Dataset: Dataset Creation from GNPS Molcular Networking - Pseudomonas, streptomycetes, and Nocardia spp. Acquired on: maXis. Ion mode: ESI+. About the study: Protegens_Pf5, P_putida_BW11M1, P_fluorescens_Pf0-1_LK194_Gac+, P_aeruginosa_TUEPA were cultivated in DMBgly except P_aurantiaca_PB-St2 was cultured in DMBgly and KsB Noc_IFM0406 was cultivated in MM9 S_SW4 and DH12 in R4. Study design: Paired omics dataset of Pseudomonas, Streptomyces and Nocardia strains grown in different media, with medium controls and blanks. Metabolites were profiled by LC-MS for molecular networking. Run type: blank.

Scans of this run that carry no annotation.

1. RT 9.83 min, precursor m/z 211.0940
84.960,6
167.061,3
169.076,32
170.079,4
185.071,6
192.069,5
193.076,100
194.080,17
195.084,1

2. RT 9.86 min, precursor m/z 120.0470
60.972,4
60.986,3
61.007,7
62.982,5
65.039,93
66.042,7
67.935,4
71.929,4
72.081,11
78.985,100
79.984,7
80.993,6
82.981,4
85.014,4
88.023,3
91.053,4
92.050,99
93.053,15
96.996,37
98.991,4
105.047,4
120.045,15

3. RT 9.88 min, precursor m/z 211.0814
84.960,5
167.060,3
169.076,31
170.080,4
185.071,6
192.068,6
193.076,100
194.080,13
195.081,1

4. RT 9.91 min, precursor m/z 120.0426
60.974,4
60.987,4
62.981,5
65.038,66
66.042,3
72.081,8
78.985,57
80.994,6
81.033,4
82.013,3
91.054,4
92.049,100
93.052,11
96.995,27
97.994,6
98.993,4
98.998,4
99.004,5
99.948,5
100.024,4
115.007,3
120.045,15

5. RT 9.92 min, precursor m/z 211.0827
84.960,5
167.061,3
169.076,28
170.079,4
185.071,5
192.069,5
193.076,100
194.080,15
195.083,1

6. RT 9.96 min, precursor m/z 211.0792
84.960,5
167.061,3
169.076,31
170.079,4
185.072,6
192.069,5
193.076,100
194.080,15

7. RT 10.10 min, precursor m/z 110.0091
55.981,16
56.964,76
60.958,23
67.935,34
68.982,100
69.983,17
71.940,11
72.937,67
78.995,12
82.980,45
84.932,10
86.993,74
87.003,21
87.995,24
88.005,11
88.993,22
90.947,43
90.969,10
96.008,13
96.991,19
97.990,10
99.948,97

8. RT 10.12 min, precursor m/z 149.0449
62.982,12
64.978,13
66.019,71
68.982,100
80.993,23
82.014,50
86.993,81
88.013,15
88.992,10
96.988,25
98.975,10
99.004,14
100.025,19
104.009,16
105.003,11
106.005,30
110.009,40
122.019,9
124.015,82
128.020,28
133.014,15
146.030,10

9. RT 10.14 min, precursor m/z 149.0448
62.982,10
64.977,12
66.019,58
68.982,100
73.047,22
75.027,11
80.992,10
82.014,46
84.960,10
86.992,54
88.014,11
96.988,18
97.991,9
99.003,12
100.025,20
104.008,11
105.003,17
106.005,30
110.009,41
124.015,59
128.020,26
133.014,26

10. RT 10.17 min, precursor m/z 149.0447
62.982,13
64.978,11
66.019,48
67.020,10
68.982,100
73.047,32
82.014,60
84.959,10
86.993,81
88.014,9
90.988,12
96.989,22
99.002,11
100.024,24
100.998,11
105.003,21
106.005,22
110.009,40
124.015,53
128.019,31
133.013,21
134.011,9

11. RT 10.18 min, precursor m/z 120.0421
56.965,3
60.973,4
60.986,3
62.982,4
64.977,3
65.039,76
66.034,3
66.041,4
72.044,2
72.080,6
78.985,100
79.984,7
80.982,4
80.993,5
82.014,3
92.050,93
93.052,5
94.040,3
96.995,30
105.045,3
112.977,2
120.045,11

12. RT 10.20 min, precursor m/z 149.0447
56.964,15
66.019,59
68.982,100
73.046,28
75.026,11
78.997,12
80.993,19
82.014,61
82.988,16
84.960,22
86.993,75
88.075,13
96.988,28
99.004,16
100.025,15
104.008,11
105.004,16
106.004,35
110.008,35
124.015,45
128.020,40
133.013,30

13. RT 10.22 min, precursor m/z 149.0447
64.978,15
66.019,83
67.934,10
68.982,100
69.983,12
70.065,13
73.047,12
75.026,13
80.993,41
82.014,65
86.993,78
96.988,36
99.004,12
100.025,30
105.004,20
106.005,35
110.008,39
122.019,24
124.015,64
128.020,26
133.014,28
134.010,11

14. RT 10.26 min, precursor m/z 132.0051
56.965,17
60.987,60
62.982,48
78.997,62
80.993,100
82.981,25
86.097,51
88.013,39
88.952,14
88.981,18
90.978,34
90.988,40
93.020,17
97.007,25
99.004,59
104.009,39
106.993,11
108.987,45
112.991,16
118.983,31
122.019,46
126.999,20

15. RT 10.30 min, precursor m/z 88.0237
55.933,19
55.980,19
56.965,69
60.987,21
61.007,14
62.983,14
65.965,10
67.976,17
70.065,100
71.069,18
71.940,11
72.937,66
80.992,8
81.940,11
82.980,35
85.940,11

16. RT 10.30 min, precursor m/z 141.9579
60.986,26
62.982,28
70.065,13
73.047,10
78.997,15
80.992,24
84.960,62
88.993,15
90.988,15
92.050,12
95.084,8
97.009,8
97.969,7
99.003,29
101.950,8
102.970,8
104.009,62
117.990,9
118.943,6
118.996,7
120.044,6
122.019,100

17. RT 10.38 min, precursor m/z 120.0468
56.965,8
62.982,4
65.039,70
68.983,3
72.081,9
72.937,4
78.985,100
79.018,2
79.042,3
79.984,3
80.992,2
92.050,100
93.053,7
96.995,28
97.996,4
99.947,6
102.013,3
108.961,3
111.013,3
116.932,3
118.066,3
120.045,22

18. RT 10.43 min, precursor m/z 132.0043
56.964,22
60.987,32
62.983,32
68.007,14
69.070,15
78.997,49
80.993,100
82.981,25
84.959,13
86.097,23
88.014,33
90.977,16
90.988,27
97.007,23
99.004,44
104.009,34
106.992,42
108.988,39
116.931,14
118.985,24
122.020,41
126.998,27

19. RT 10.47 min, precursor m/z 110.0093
55.935,9
56.965,100
56.999,8
67.934,8
68.982,68
69.984,26
70.981,22
72.937,43
74.931,12
74.996,8
81.937,12
82.939,9
82.980,38
86.974,12
86.993,27
90.947,15
96.008,13
96.988,18
98.944,9
99.947,93
105.005,13
105.012,10

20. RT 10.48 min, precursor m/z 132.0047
56.964,45
60.987,20
62.983,20
78.997,46
80.993,100
82.013,11
82.980,18
84.960,10
88.014,56
88.953,22
88.981,18
88.992,12
90.976,11
90.988,21
97.007,20
99.004,51
104.008,13
108.988,31
116.931,26
118.983,27
122.020,25
126.998,15

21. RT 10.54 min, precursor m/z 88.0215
55.981,11
56.965,69
65.039,12
68.049,41
70.065,100
71.062,9
71.067,16
71.940,12
72.939,15
72.998,17
80.992,23
81.938,22
82.980,30
86.059,12

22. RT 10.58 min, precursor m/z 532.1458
74.059,6
95.060,17
173.119,7
211.148,17
215.125,6
223.044,7
257.066,8
267.069,7
277.098,8
286.971,7
288.964,6
310.993,8
313.206,9
322.951,6
331.924,6
341.037,7
348.983,7
388.894,13
389.109,100
390.111,26
438.998,8
490.833,13

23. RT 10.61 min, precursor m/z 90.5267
55.981,23
56.966,14
62.025,21
65.039,46
71.030,17
71.069,17
71.940,16
72.938,52
78.014,11
80.035,15
80.993,15
81.960,15
82.014,100
87.004,16
88.075,11

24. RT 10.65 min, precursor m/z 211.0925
84.960,5
167.061,2
169.077,31
170.080,4
185.071,6
192.069,5
193.076,100
194.080,16

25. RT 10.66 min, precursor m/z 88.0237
55.934,11
55.980,10
56.965,25
57.934,7
60.956,7
68.050,7
70.065,100
70.942,6
71.070,14
72.044,6
72.081,8
72.937,44
80.940,7
81.937,13
82.980,14
84.985,8

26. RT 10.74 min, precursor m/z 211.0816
84.960,5
167.061,3
169.076,31
170.080,4
185.071,6
192.069,5
193.076,100
194.080,15
195.083,1

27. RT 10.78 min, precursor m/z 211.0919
84.960,6
167.061,2
169.077,30
170.080,5
185.072,7
192.068,5
193.076,100
194.080,15

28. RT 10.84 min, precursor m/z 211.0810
84.960,5
167.061,2
169.076,30
170.080,4
185.072,5
192.068,5
193.076,100
194.079,14
195.083,1

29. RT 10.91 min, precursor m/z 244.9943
56.965,15
70.065,21
81.071,13
86.097,9
91.054,9
97.991,10
105.069,10
112.991,18
120.080,36
131.001,100
147.078,10
149.012,72
155.012,10
161.936,11
162.015,10
167.025,15
174.966,17
190.998,14
198.988,10
208.957,11
230.986,12
243.002,11

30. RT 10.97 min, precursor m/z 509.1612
72.044,9
96.063,13
110.072,8
112.087,8
127.074,6
128.081,10
139.073,7
168.100,6
211.119,100
212.123,12
268.120,6
292.903,9
295.194,6
306.037,8
312.910,9
332.925,7
347.954,6
359.061,6
370.882,7
388.893,9
405.143,7
480.036,8

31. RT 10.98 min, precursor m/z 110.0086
55.935,9
56.964,37
60.959,9
67.934,8
68.982,70
69.983,12
70.980,12
71.929,11
72.938,41
81.937,16
82.981,34
84.961,12
85.986,7
86.993,34
87.005,19
90.948,9
97.954,11
97.990,7
99.948,100
99.985,7
100.944,9
105.004,12

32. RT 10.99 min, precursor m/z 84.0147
56.965,100
60.986,19
62.008,18
62.982,47
65.973,11
69.958,12
69.986,16
72.936,13
78.997,19
79.018,16
80.993,87
81.959,20
82.014,51

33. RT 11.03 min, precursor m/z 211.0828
84.960,6
167.061,3
169.076,31
170.080,4
185.072,7
192.069,4
193.076,100
194.080,16

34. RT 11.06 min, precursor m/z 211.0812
84.960,6
167.061,4
169.076,33
170.080,4
185.071,6
192.068,5
193.076,100
194.080,17
195.083,1

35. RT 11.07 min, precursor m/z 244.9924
56.964,10
67.053,9
69.035,10
72.080,9
81.071,20
84.960,19
86.977,13
91.054,15
97.992,12
100.991,14
112.991,17
113.985,9
131.001,100
133.036,9
149.012,42
151.005,11
182.983,14
195.069,10
200.911,9
202.915,9
221.080,11
242.948,9

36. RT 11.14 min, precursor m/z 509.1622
95.060,6
112.089,5
128.082,10
129.088,3
137.020,3
211.119,100
212.122,7
225.026,3
244.995,3
274.035,4
288.148,3
292.060,5
308.042,3
328.943,3
388.893,6
390.076,4
431.948,3
441.263,3
469.878,3
488.880,4
502.173,11
503.172,4

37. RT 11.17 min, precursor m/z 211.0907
84.960,2
167.061,2
169.076,14
170.079,2
185.071,3
192.069,2
193.076,47
194.080,8
211.087,100

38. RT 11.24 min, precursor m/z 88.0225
54.986,5
55.981,13
56.964,100
57.010,6
58.064,5
60.044,8
60.973,8
65.038,10
66.020,8
69.052,7
70.065,64
70.942,7
72.937,87
81.938,15
82.980,16
86.096,11

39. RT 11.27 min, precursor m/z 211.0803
84.960,6
167.061,4
169.076,29
170.079,4
185.071,6
192.068,6
193.076,100
194.079,15

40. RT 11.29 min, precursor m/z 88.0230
53.940,6
55.934,6
55.981,26
56.965,37
57.935,6
65.038,6
65.966,8
67.002,6
70.065,100
70.942,7
71.068,16
72.043,8
72.937,57
80.993,7
81.937,15
82.981,15
88.024,17

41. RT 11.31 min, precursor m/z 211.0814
84.960,7
167.061,4
169.076,33
170.080,4
185.071,5
192.069,5
193.076,100
194.079,16

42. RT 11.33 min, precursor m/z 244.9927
56.965,20
58.961,9
66.041,10
71.086,18
84.959,15
88.076,10
97.993,12
98.976,24
100.994,10
112.990,26
120.082,14
131.002,100
149.013,30
151.006,15
154.072,14
155.102,9
176.908,10
197.133,9
205.034,9
205.950,9
227.139,9
229.106,9

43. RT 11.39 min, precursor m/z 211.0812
84.960,6
167.061,3
169.076,33
170.080,4
185.071,7
192.069,5
193.076,100
194.080,16

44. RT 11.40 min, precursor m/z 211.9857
84.960,6
167.061,3
169.076,29
170.079,5
185.071,6
192.068,5
193.076,100
194.080,15

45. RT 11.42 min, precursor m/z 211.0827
84.960,5
167.061,3
169.076,33
170.080,4
185.072,6
192.069,6
193.076,100
194.080,15

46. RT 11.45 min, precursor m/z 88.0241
53.938,9
55.936,21
56.965,67
60.045,19
60.957,8
61.048,7
62.982,9
67.980,10
68.049,12
69.052,12
70.065,100
72.937,61
79.943,10
81.937,19
82.014,7
82.981,17
85.014,8

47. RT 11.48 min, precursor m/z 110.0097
55.934,15
55.980,15
56.965,76
66.018,13
67.935,22
68.982,47
69.983,14
70.980,11
72.937,44
77.998,17
82.981,38
84.959,14
86.993,73
87.004,16
88.022,9
90.947,19
92.051,13
95.954,10
96.989,9
97.010,8
99.948,100
105.002,12

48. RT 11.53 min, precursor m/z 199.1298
55.934,25
72.081,10
82.014,14
84.960,15
90.948,10
100.024,10
106.993,17
110.009,27
112.977,9
114.972,100
116.976,16
117.935,19
124.968,28
125.002,20
128.019,11
128.952,13
135.946,16
140.960,19
158.970,29
168.968,11
174.972,16
176.981,47

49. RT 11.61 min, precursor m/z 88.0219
55.934,13
56.965,50
60.079,7
60.974,8
60.985,9
65.039,6
67.997,8
68.942,19
70.066,100
72.937,60
78.985,9
80.938,7
81.938,23
82.981,23

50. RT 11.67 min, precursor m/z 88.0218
54.937,12
55.934,33
55.979,8
56.964,100
60.986,9
62.981,9
68.049,9
70.054,10
70.065,77
71.067,21
71.076,10
72.042,13
72.079,11
72.937,43
80.992,21
81.938,27
82.981,49
82.996,16
83.983,8
85.986,17
86.060,14

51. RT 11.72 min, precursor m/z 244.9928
67.054,8
71.086,10
78.972,8
84.959,25
85.100,14
86.098,8
98.059,8
98.976,16
112.990,11
115.054,9
120.081,12
123.961,7
131.002,100
149.012,42
150.016,12
151.007,11
167.023,16
169.020,8
186.963,8
196.025,7
217.085,8
234.937,8

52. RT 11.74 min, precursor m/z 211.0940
84.960,7
167.061,3
169.076,34
170.079,3
185.071,7
192.069,4
193.076,100
194.080,14

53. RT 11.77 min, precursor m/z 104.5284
56.965,100
57.033,5
60.986,16
62.006,6
62.982,21
64.977,13
65.040,6
70.956,5
80.993,21
81.016,7
81.030,5
82.012,9
82.981,69
83.016,6
85.013,9
90.986,5
92.984,6
97.013,5
98.975,8
99.003,19
100.024,16
102.127,6

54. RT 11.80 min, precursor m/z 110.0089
56.965,56
66.019,28
67.053,16
67.936,19
68.983,73
69.985,14
70.980,26
72.937,33
77.999,11
81.937,37
82.014,22
82.980,30
84.960,21
86.992,90
87.005,12
88.989,19
90.948,19
96.010,18
96.989,26
99.947,100
100.024,11
105.002,12

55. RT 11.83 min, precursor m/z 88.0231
55.934,10
55.981,12
56.965,87
65.038,11
65.963,11
70.065,100
70.943,16
72.937,80
77.978,16
81.938,33
82.981,38
83.984,13

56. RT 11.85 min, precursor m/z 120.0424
60.987,5
62.982,6
64.976,5
65.039,98
66.042,9
70.012,3
72.081,14
77.038,4
78.985,56
79.984,4
80.050,4
80.991,6
82.014,6
84.959,5
88.024,3
91.055,6
92.050,100
93.054,11
94.040,5
96.996,54
115.006,4
120.045,29

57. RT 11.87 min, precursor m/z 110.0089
55.980,17
56.965,52
64.954,10
66.018,19
68.982,100
71.930,21
72.937,35
77.998,14
81.937,11
82.980,57
86.993,39
87.004,38
87.993,13
88.023,8
90.948,34
95.012,8
95.952,11
96.990,17
98.952,8
99.948,94
100.992,10
107.949,8

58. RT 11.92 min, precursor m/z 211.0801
84.960,5
167.061,2
169.076,31
170.080,5
185.071,6
192.069,5
193.076,100
194.079,15

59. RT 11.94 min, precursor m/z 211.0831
84.960,3
167.061,1
169.076,13
170.080,2
185.071,2
192.068,2
193.076,44
194.080,7
211.087,100

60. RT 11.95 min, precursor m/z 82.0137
56.965,49
60.986,42
62.983,33
65.965,54
67.019,19
70.013,64
72.028,18
79.018,38
79.054,20
80.034,20
82.014,100
